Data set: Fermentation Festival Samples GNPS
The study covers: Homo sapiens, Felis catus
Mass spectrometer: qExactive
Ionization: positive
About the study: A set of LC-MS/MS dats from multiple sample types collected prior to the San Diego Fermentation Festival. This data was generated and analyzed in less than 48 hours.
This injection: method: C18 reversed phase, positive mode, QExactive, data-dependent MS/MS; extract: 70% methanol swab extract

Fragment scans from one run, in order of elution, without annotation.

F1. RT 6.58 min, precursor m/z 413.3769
strong (>30%): 159.1167 395.3675 105.0702 133.1010 145.1010 147.1168 213.1636 173.1322
medium (5-30%): 109.1015 187.1481 161.1325 121.1013 201.1638 255.2100

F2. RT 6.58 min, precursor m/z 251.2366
strong (>30%): 169.1586 251.2363 109.1013
medium (5-30%): 121.1013 135.1166 141.1274 151.1481 123.1170 153.1269
weak (<5%): 107.0858 233.2259 152.0468 183.1736 149.1322

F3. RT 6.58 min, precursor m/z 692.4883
strong (>30%): 115.0868
medium (5-30%): 323.2687 305.2586 431.2568 223.0743
weak (<5%): 351.3009 449.2680 448.2832 240.1013 430.2715 249.0532 341.2788 141.0655 333.2898

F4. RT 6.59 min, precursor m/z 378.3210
strong (>30%): 151.0963 133.0858
medium (5-30%): 117.0545 161.0804 179.0910
weak (<5%): 103.0386 107.0705 145.1004 309.3599

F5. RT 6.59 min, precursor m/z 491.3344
strong (>30%): 211.0938 491.3315
medium (5-30%): 113.0236 450.3069
weak (<5%): 169.0854 170.0894 109.1015 166.9971 114.0269

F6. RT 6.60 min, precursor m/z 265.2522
strong (>30%): 265.2522 247.2416 135.1167 121.1013 109.1014 149.1323 163.1479 107.0858 111.1171 123.1169
medium (5-30%): 177.1637 191.1792 137.1322 111.0807

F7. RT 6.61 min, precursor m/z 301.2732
strong (>30%): 135.1167 121.1012 149.1325 107.0857 109.1015 247.2422 111.1172 163.1482 111.0808
medium (5-30%): 125.0962 139.1119 123.1166 177.1635 153.1275

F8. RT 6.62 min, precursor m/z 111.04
strong (>30%): 101.8811

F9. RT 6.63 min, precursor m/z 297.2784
strong (>30%): 135.1167 121.1013 247.2416 149.1323 109.1014 107.0857 163.1479 265.2521 111.1170
medium (5-30%): 177.1635 111.0806 123.1169 125.0961 139.1117

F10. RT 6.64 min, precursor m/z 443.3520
strong (>30%): 425.3424 407.3302 109.1015 133.1010 135.1168 121.1011 107.0857 191.1066 285.1847 147.1167 173.0958 123.1169
medium (5-30%): 175.1106 149.1322

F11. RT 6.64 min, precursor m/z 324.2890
strong (>30%): 247.2415 135.1167 149.1324 121.1014 163.1480 265.2521 109.1015 177.1633 107.0858 111.1171 139.1117 191.1797 111.0805 125.0959

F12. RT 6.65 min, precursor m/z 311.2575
strong (>30%): 121.1013 135.1167 233.2261 107.0858 109.1013 149.1322 167.1429 243.2103
medium (5-30%): 153.1269 261.2208 137.1323 123.1169 183.1378 279.2313
